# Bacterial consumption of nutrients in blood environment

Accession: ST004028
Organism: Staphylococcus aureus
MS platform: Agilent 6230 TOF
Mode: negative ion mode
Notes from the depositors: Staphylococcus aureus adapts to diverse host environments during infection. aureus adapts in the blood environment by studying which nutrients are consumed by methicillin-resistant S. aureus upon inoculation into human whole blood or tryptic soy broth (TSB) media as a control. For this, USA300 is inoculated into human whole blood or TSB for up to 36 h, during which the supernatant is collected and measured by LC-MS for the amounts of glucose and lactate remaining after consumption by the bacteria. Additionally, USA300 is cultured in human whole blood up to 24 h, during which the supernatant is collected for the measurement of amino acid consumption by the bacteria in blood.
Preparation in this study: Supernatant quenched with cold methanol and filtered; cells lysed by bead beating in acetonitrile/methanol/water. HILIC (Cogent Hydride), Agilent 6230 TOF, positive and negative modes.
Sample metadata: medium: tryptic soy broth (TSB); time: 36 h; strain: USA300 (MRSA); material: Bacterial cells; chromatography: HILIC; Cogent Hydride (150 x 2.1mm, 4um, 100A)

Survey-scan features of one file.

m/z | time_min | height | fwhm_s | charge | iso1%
233.946 | 2.71 | 8.7e4 | 27 | - | -
669.982 | 2.71 | 5.7e4 | 16 | - | -
210.912 | 2.72 | 2.3e5 | 23 | - | -
210.958 | 2.74 | 1.1e5 | 81 | - | -
196.893 | 2.74 | 9.8e4 | 32 | - | -
452.047 | 2.77 | 2.5e5 | 19 | - | -
282.961 | 2.77 | 5.4e4 | 27 | - | -
693.249 | 2.79 | 1.7e5 | 14 | 1 | 32
483.112 | 2.82 | 1.1e5 | 21 | - | -
354.069 | 2.84 | 2.8e5 | 20 | 1 | 14
1065.925 | 2.86 | 5.8e4 | 47 | 1 | 34
144.922 | 2.87 | 5.3e5 | 67 | - | -
145.922 | 2.94 | 6.8e4 | 63 | - | -
80.974 | 2.97 | 3.1e6 | 64 | - | -
82.972 | 2.97 | 9.7e5 | 66 | - | -
112.936 | 2.97 | 4.5e5 | 50 | - | -
667.233 | 2.97 | 8.7e4 | 15 | 1 | 35
217.046 | 3.01 | 5.8e4 | 13 | - | -
569.256 | 3.02 | 6.6e4 | 16 | 1 | 32
135.970 | 3.07 | 4.2e5 | 116 | - | -
442.017 | 3.07 | 1.4e5 | 18 | - | -
344.040 | 3.12 | 1.0e5 | 24 | 1 | 16
238.986 | 3.12 | 7.5e4 | 97 | - | -
699.187 | 3.12 | 6.4e4 | 24 | 1 | 31
982.990 | 3.14 | 7.7e4 | 129 | - | -
425.107 | 3.14 | 5.4e4 | 19 | - | -
209.029 | 3.21 | 5.5e4 | 44 | - | -
237.984 | 3.22 | 7.2e5 | 114 | - | -
191.018 | 3.22 | 4.5e5 | 48 | 1 | 8
239.981 | 3.26 | 7.2e4 | 116 | - | -
215.032 | 3.31 | 1.1e5 | 15 | - | -
293.064 | 3.32 | 1.8e5 | 11 | 1 | 13
363.106 | 3.32 | 1.7e5 | 23 | - | -
371.037 | 3.32 | 7.2e4 | 9 | - | -
365.098 | 3.37 | 7.8e4 | 37 | - | -
601.211 | 3.42 | 8.3e4 | 23 | 1 | 32
264.074 | 3.42 | 7.6e4 | 13 | - | -
349.091 | 3.47 | 1.3e5 | 32 | 1 | 16
486.185 | 3.47 | 6.4e4 | 23 | - | -
312.060 | 3.52 | 5.9e4 | 18 | - | -
250.058 | 3.55 | 3.0e5 | 13 | 1 | 12
261.055 | 3.57 | 1.7e5 | 20 | 1 | 14
277.078 | 3.57 | 9.7e4 | 14 | 1 | 14
393.118 | 3.60 | 6.0e4 | 29 | - | -
134.893 | 3.62 | 4.5e5 | 95 | - | -
135.893 | 3.62 | 5.4e4 | 93 | - | -
369.139 | 3.62 | 5.4e4 | 27 | - | -
263.055 | 3.65 | 1.5e5 | 14 | - | -
290.075 | 3.65 | 5.7e4 | 13 | - | -
136.890 | 3.67 | 1.7e5 | 92 | - | -
379.099 | 3.72 | 4.3e5 | 33 | 1 | 17
309.088 | 3.72 | 7.3e4 | 12 | - | -
381.100 | 3.77 | 1.5e5 | 31 | - | -
523.251 | 3.82 | 2.0e6 | 23 | 1 | 29
612.263 | 3.82 | 7.7e4 | 29 | 1 | 34
571.496 | 3.82 | 6.0e4 | 68 | - | -
552.267 | 3.87 | 6.5e4 | 49 | - | -
525.248 | 3.92 | 6.6e5 | 45 | 1 | 28
377.085 | 3.95 | 4.2e5 | 51 | - | -
586.290 | 3.95 | 1.3e5 | 29 | 1 | 36
404.108 | 3.95 | 5.8e4 | 37 | - | -
539.138 | 3.99 | 9.9e4 | 16 | 1 | 25
462.222 | 4.00 | 9.5e4 | 28 | - | -
215.032 | 4.05 | 1.2e6 | 16 | - | -
217.029 | 4.05 | 4.1e5 | 16 | - | -
242.049 | 4.05 | 1.5e5 | 16 | - | -
225.061 | 4.05 | 5.7e4 | 16 | - | -
293.051 | 4.07 | 7.9e4 | 11 | - | -
277.070 | 4.10 | 6.5e5 | 13 | 1 | 12
461.218 | 4.10 | 3.7e5 | 30 | - | -
304.089 | 4.10 | 1.7e5 | 13 | - | -
216.038 | 4.10 | 1.0e5 | 27 | - | -
206.055 | 4.10 | 7.7e4 | 21 | - | -
137.034 | 4.12 | 2.2e5 | 22 | 1 | 10
425.243 | 4.12 | 1.6e5 | 23 | 1 | 28
463.217 | 4.12 | 1.4e5 | 30 | - | -
251.028 | 4.14 | 1.4e5 | 22 | 1 | 13
173.011 | 4.15 | 1.2e5 | 22 | - | -
200.038 | 4.15 | 8.2e4 | 27 | 1 | 10
339.096 | 4.19 | 5.0e5 | 12 | 1 | 15
329.092 | 4.19 | 1.0e5 | 14 | 1 | 19
112.039 | 4.19 | 5.9e4 | 75 | - | -
366.152 | 4.20 | 6.4e4 | 8 | - | -
61.988 | 4.25 | 4.9e5 | 134 | - | -
389.122 | 4.25 | 1.4e5 | 36 | - | -
863.433 | 4.25 | 6.3e4 | 30 | 1 | 49
489.267 | 4.25 | 6.0e4 | 41 | - | -
353.143 | 4.25 | 5.3e4 | 37 | - | -
323.102 | 4.27 | 2.7e5 | 12 | 1 | 16
553.233 | 4.30 | 2.5e5 | 41 | 1 | 33
480.152 | 4.30 | 1.2e5 | 20 | 1 | 25
453.194 | 4.32 | 1.5e5 | 34 | 1 | 27
475.263 | 4.32 | 7.5e4 | 43 | 1 | 30
435.235 | 4.34 | 9.6e4 | 49 | - | -
237.087 | 4.34 | 8.8e4 | 83 | - | -
455.243 | 4.34 | 7.1e4 | 31 | - | -
479.258 | 4.34 | 6.0e4 | 48 | 1 | 36
325.113 | 4.37 | 1.2e5 | 8 | - | -
366.166 | 4.37 | 7.8e4 | 39 | - | -
358.196 | 4.39 | 1.2e5 | 11 | 1 | 21
